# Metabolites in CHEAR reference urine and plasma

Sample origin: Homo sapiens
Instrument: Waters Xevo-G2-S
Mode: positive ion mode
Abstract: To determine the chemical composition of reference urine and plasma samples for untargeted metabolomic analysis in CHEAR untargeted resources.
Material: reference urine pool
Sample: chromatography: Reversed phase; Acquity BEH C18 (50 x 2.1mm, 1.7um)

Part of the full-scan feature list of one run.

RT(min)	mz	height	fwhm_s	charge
2.92	143.061	1.3e3	18	-
2.92	222.014	6.1e2	10	-
2.92	399.031	6.0e2	18	-
2.92	570.073	3.8e2	24	-
2.94	501.089	1.2e3	8	-
2.94	125.980	8.6e2	10	-
2.94	292.025	8.0e2	16	-
2.94	102.038	8.0e2	12	-
2.94	152.106	7.7e2	5	-
2.94	222.028	7.0e2	9	-
2.94	597.070	4.3e2	5	-
2.94	432.263	3.4e2	8	-
2.96	432.281	7.1e2	8	-
2.96	437.243	6.7e2	9	-
2.96	156.041	5.3e2	11	-
2.96	236.941	2.7e2	7	-
2.97	437.232	9.2e2	7	-
2.97	223.013	7.9e2	28	-
2.97	569.095	5.4e2	16	-
2.97	597.053	3.4e2	8	-
2.99	547.073	5.6e2	18	-
2.99	130.963	4.0e2	13	-
2.99	598.053	3.4e2	9	-
2.99	377.028	2.5e2	7	-
3.01	350.985	1.2e3	9	-
3.01	503.117	7.0e2	10	-
3.01	388.024	4.0e2	9	-
3.01	155.074	3.7e2	8	-
3.01	373.074	2.5e2	12	-
3.02	130.066	1.1e3	18	-
3.02	273.040	6.5e2	12	-
3.02	236.070	5.3e2	19	-
3.02	501.147	4.9e2	27	-
3.02	569.045	4.1e2	31	-
3.02	140.068	3.7e2	18	-
3.04	297.028	6.3e2	10	-
3.04	292.149	4.0e2	12	-
3.04	388.040	3.9e2	7	-
3.04	547.091	3.6e2	7	-
3.06	350.979	9.2e2	8	-
3.06	754.188	4.0e2	12	-
3.06	292.036	3.1e2	4	-
3.06	226.950	2.8e2	11	-
3.08	186.539	1.3e3	7	-
3.08	259.023	1.3e3	11	-
3.08	311.999	1.3e3	7	-
3.08	388.262	1.1e3	5	-
3.08	413.094	8.1e2	24	-
3.08	399.029	7.8e2	10	-
3.08	275.067	5.6e2	17	-
3.08	267.121	5.0e2	6	-
3.08	245.145	4.0e2	4	-
3.09	182.983	1.2e3	19	-
3.09	184.146	6.0e2	5	-
3.09	399.011	4.3e2	8	-
3.09	585.045	3.6e2	16	-
3.09	172.980	3.0e2	14	-
3.11	291.023	7.1e2	14	-
3.11	276.048	7.1e2	14	-
3.11	525.108	6.8e2	20	-
3.11	523.106	3.9e2	17	-
3.13	279.105	1.5e3	7	-
3.13	501.135	1.0e3	6	-
3.13	569.065	7.6e2	27	-
3.13	407.206	7.5e2	6	-
3.13	170.118	6.6e2	7	-
3.13	291.017	5.9e2	10	-
3.13	360.072	4.9e2	7	-
3.13	90.526	4.2e2	9	-
3.13	110.025	4.1e2	8	-
3.13	308.076	4.0e2	6	-
3.13	110.016	3.3e2	12	-
3.13	255.065	3.3e2	9	-
3.13	171.147	3.1e2	19	-
3.13	377.046	3.0e2	7	-
3.13	230.141	2.4e2	9	-
3.13	374.064	2.2e2	14	-
3.13	145.064	2.1e2	9	-
3.15	291.152	1.5e3	9	-
3.15	102.037	1.1e3	7	-
3.15	365.149	5.9e2	8	-
3.15	503.112	5.5e2	16	-
3.15	421.177	4.0e2	9	-
3.15	144.105	3.3e2	24	-
3.15	327.991	2.4e2	8	-
3.16	280.094	1.1e3	28	-
3.16	130.062	9.1e2	9	-
3.16	502.121	5.7e2	6	-
3.16	156.044	3.4e2	9	-
3.18	210.106	1.2e3	6	-
3.18	257.087	1.0e3	7	-
3.18	558.207	8.3e2	6	-
3.18	222.031	5.5e2	11	-
3.18	632.185	4.6e2	5	-
3.18	337.104	4.3e2	21	-
3.18	379.989	3.1e2	8	-
3.20	273.045	6.7e2	9	-
3.20	421.150	5.4e2	8	-
3.22	146.060	8.9e2	25	-
3.22	547.085	7.5e2	16	-
3.22	413.088	6.6e2	7	-
3.22	604.085	4.5e2	25	-
3.22	260.186	2.9e2	6	-
3.23	254.076	1.3e3	7	-
3.23	476.303	9.6e2	7	-
3.23	523.090	6.6e2	16	-
3.23	399.027	6.1e2	6	-
3.23	252.216	4.9e2	11	-
3.23	481.234	4.5e2	5	-
3.23	223.026	3.2e2	9	-
3.23	119.089	2.1e2	10	-
3.25	178.125	7.2e2	13	-
3.25	273.041	5.8e2	6	-
3.25	236.040	3.3e2	10	-
3.25	354.000	1.9e2	13	-
3.27	319.164	1.4e3	8	-
3.27	154.068	6.5e2	14	-
3.27	297.027	5.1e2	9	-
3.27	139.989	4.4e2	11	-
3.27	377.043	4.4e2	20	-
3.27	156.039	3.9e2	12	-
3.27	275.033	3.4e2	6	-
3.28	236.069	6.1e2	9	-
3.28	425.984	3.2e2	6	-
3.30	182.984	1.4e3	12	-
3.30	259.030	1.1e3	6	-
3.30	200.113	9.0e2	6	-
3.30	141.092	7.2e2	5	-
3.30	110.018	5.8e2	10	-
3.30	200.127	4.8e2	5	-
3.30	144.098	4.3e2	17	-
3.30	170.070	4.2e2	34	-
3.30	271.039	3.5e2	8	-
3.30	420.139	2.6e2	9	-
3.30	525.282	2.3e2	5	-
3.32	291.020	9.1e2	6	-
3.32	144.066	6.1e2	11	-
3.32	374.084	5.3e2	25	-
3.32	114.068	3.7e2	5	-
3.32	122.550	3.6e2	6	-
3.32	495.217	3.5e2	9	-
3.32	360.179	3.0e2	11	-
3.33	229.131	1.1e3	14	-
3.33	134.060	8.1e2	10	-
3.33	223.012	6.1e2	14	-
3.33	453.214	4.3e2	7	-
3.33	157.080	4.1e2	6	-
3.33	255.936	2.4e2	7	-
3.33	112.025	1.9e2	9	-
3.35	495.184	1.1e3	9	-
3.35	222.021	1.1e3	19	-
3.35	254.055	9.1e2	11	-
3.35	195.068	8.8e2	4	-
3.35	178.118	7.2e2	16	-
3.35	146.056	6.4e2	9	-
3.35	369.114	5.2e2	4	-
3.35	81.520	4.0e2	8	-
3.35	186.019	3.1e2	11	-
3.37	280.097	9.3e2	16	-
3.37	239.066	8.2e2	9	-
3.37	350.985	6.5e2	7	-
3.37	236.074	6.1e2	12	-
3.37	443.113	2.1e2	6	-
3.38	186.537	9.5e2	13	-
3.38	442.093	5.0e2	6	-
3.38	481.248	3.8e2	4	-
3.38	255.068	3.6e2	11	-
3.38	275.003	3.1e2	10	-
3.40	259.027	1.3e3	18	-
3.40	238.048	7.2e2	7	-
3.40	139.987	6.3e2	8	-
3.40	257.980	5.9e2	19	-
3.40	112.075	5.5e2	6	-
3.40	239.054	5.3e2	10	-
3.40	172.965	3.1e2	7	-
3.42	239.063	9.8e2	19	-
3.42	525.279	7.8e2	7	-
3.42	413.093	5.4e2	8	-
3.44	194.117	1.5e3	30	-
3.44	251.057	8.0e2	8	-
3.44	90.525	7.2e2	4	-
3.44	502.113	6.0e2	4	-
3.44	182.977	5.5e2	12	-
3.44	569.062	4.9e2	11	-
3.44	134.065	4.5e2	8	-
3.44	186.529	3.6e2	5	-
3.44	239.077	3.3e2	21	-
3.44	145.070	2.3e2	13	-
3.46	312.001	1.3e3	14	-
3.46	520.329	8.1e2	4	-
3.46	297.031	6.8e2	9	-
3.46	413.086	5.7e2	10	-
3.46	238.058	5.6e2	17	-
3.46	525.096	4.8e2	8	-
3.46	569.050	3.4e2	7	-
3.47	122.549	3.9e2	10	-
3.47	585.022	2.7e2	10	-
3.47	548.095	2.4e2	5	-
3.49	296.049	1.0e3	7	-
3.49	279.127	9.5e2	3	-
